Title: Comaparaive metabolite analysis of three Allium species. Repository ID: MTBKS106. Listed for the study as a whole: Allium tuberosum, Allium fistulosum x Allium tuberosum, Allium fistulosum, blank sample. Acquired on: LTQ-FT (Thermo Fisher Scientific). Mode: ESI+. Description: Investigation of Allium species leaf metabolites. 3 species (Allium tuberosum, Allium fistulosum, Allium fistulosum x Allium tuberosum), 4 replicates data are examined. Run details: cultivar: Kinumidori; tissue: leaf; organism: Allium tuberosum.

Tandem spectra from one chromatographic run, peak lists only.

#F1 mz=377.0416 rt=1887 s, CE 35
strong (>30%): 307.974 309.068

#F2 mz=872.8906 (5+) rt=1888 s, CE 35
strong (>30%): 1069.258
medium (5-30%): 520.423 576.857 802.092 1068.556 1106.644
weak (<5%): 511.539 562.730 567.951 577.526 830.308 965.814 1039.448 1070.559 1107.304 1152.568 1153.571

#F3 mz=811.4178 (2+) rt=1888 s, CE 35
strong (>30%): 680.125 736.565
medium (5-30%): 666.044 680.991 722.600 728.000 737.591 788.040 793.189 1065.486 1066.524 1164.553 1165.548 1221.675
weak (<5%): 308.275 667.112 789.020 793.930 801.766 994.465 1166.553 1222.707

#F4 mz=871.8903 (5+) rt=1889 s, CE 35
strong (>30%): 1068.999
medium (5-30%): 576.997 801.885 965.804 1068.344
weak (<5%): 520.432 830.132 1039.555 1070.615 1106.432 1144.308 1152.577

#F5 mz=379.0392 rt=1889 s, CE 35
strong (>30%): 310.005 310.979

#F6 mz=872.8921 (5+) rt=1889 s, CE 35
strong (>30%): 1069.283
medium (5-30%): 520.402 576.957 801.907 1068.574 1106.736
weak (<5%): 562.940 568.035 802.527 830.235 965.882 1039.405 1070.995 1152.571

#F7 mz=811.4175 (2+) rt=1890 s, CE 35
strong (>30%): 680.101 736.578
medium (5-30%): 666.078 681.033 722.519 737.522 788.201 793.218 801.766 1065.478 1164.576 1165.553 1221.587
weak (<5%): 308.257 538.187 666.978 723.391 727.727 788.993 794.098 994.373 1066.507 1166.525 1222.593

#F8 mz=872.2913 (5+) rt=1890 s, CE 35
strong (>30%): 1068.940
medium (5-30%): 577.008 801.875 965.909 1106.612
weak (<5%): 511.608 520.438 568.021 830.195 1039.506 1070.486 1152.696

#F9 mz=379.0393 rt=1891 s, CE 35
strong (>30%): 309.998 310.958

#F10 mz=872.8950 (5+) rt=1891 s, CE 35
strong (>30%): 1069.198
medium (5-30%): 576.748 802.026
weak (<5%): 520.465 577.472 965.906 1039.559 1106.601 1152.513

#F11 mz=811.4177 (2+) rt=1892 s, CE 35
strong (>30%): 680.068 736.562
medium (5-30%): 666.019 680.941 722.706 737.485 788.193 793.545 802.109 1065.460 1164.548 1165.574 1221.625 1222.747
weak (<5%): 308.213 456.261 538.241 666.903 723.596 727.757 728.584 788.975 792.797 801.367 994.412 995.529 1066.448 1166.597

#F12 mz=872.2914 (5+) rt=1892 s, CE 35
strong (>30%): 1068.934
medium (5-30%): 520.372 576.760 801.893 965.820 1106.523
weak (<5%): 511.546 563.002 567.998 577.475 830.186 998.718 1039.436 1070.155 1152.536 1448.030
